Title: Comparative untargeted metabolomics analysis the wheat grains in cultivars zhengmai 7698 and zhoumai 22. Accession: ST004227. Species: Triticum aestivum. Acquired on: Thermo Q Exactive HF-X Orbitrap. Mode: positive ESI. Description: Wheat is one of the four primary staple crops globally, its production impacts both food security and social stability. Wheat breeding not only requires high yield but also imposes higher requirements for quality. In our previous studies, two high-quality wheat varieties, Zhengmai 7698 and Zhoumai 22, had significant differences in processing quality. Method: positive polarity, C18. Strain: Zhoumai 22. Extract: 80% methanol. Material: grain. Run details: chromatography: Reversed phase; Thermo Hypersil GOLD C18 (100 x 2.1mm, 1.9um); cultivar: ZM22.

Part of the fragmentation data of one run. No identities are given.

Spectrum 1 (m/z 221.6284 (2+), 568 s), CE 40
mass = 58.066 67.055 69.070 79.055 81.070 90.977 93.070 95.086 96.081 107.086 109.102 119.086 121.102 123.117 133.102 138.091 203.179 214.932
Abund = 100 45 10 10 89 78 11 95 10 11 58 9 18 25 11 14 19 11

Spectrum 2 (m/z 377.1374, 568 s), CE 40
mass = 214.118 300.966
Abund = 100 26

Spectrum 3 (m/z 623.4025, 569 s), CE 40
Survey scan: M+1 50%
mass = 323.196 324.198 623.400
Abund = 100 5 5

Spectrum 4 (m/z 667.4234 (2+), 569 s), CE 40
mass = 98.976 158.997 300.945 300.988 319.195 320.198 337.205 337.273 350.167 350.668 490.287 490.789 491.290 667.432
Abund = 5 4 6 4 26 5 19 5 18 6 100 49 4 40

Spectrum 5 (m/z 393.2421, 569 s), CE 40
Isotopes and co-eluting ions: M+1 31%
mass = 56.966 110.976 319.195 320.198 337.205 338.209 351.221
Abund = 16 5 100 7 72 5 7

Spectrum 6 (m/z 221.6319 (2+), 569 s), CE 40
mass = 58.066 67.055 69.070 79.055 81.070 90.977 93.071 95.086 96.081 109.101 121.101 123.117 138.091 162.128 203.179 214.037 214.063 300.975
Abund = 87 20 6 6 44 100 8 52 7 26 10 13 12 6 7 11 15 6

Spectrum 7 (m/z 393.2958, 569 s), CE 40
mass = 56.966 110.976 319.194 320.198 337.205 338.208 351.221 393.298
Abund = 18 5 100 9 69 6 9 32

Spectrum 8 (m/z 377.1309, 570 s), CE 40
mass = 214.601 300.953
Abund = 100 26

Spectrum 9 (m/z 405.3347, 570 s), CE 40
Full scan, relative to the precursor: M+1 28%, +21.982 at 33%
mass = 50.903 64.978 81.071 90.977 144.978 200.953 214.223 214.249 254.098 300.950 332.173 336.872 373.264 405.338
Abund = 2 12 3 4 2 7 27 11 2 8 5 3 5 100

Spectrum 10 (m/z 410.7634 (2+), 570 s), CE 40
mass = 69.071 71.074 81.070 83.086 86.097 97.065 109.065 125.000 163.016 184.074 319.194 320.198 337.205 338.208 351.221 502.329 503.333 504.343
Abund = 6 6 8 13 42 7 6 15 15 6 100 16 71 10 9 69 18 6

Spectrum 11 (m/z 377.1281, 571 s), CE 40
mass = 62.467 300.951
Abund = 45 100

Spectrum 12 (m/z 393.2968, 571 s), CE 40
mass = 56.966 110.975 300.968 319.194 320.198 337.205 338.209 351.221 393.297
Abund = 19 6 5 100 10 75 8 10 66
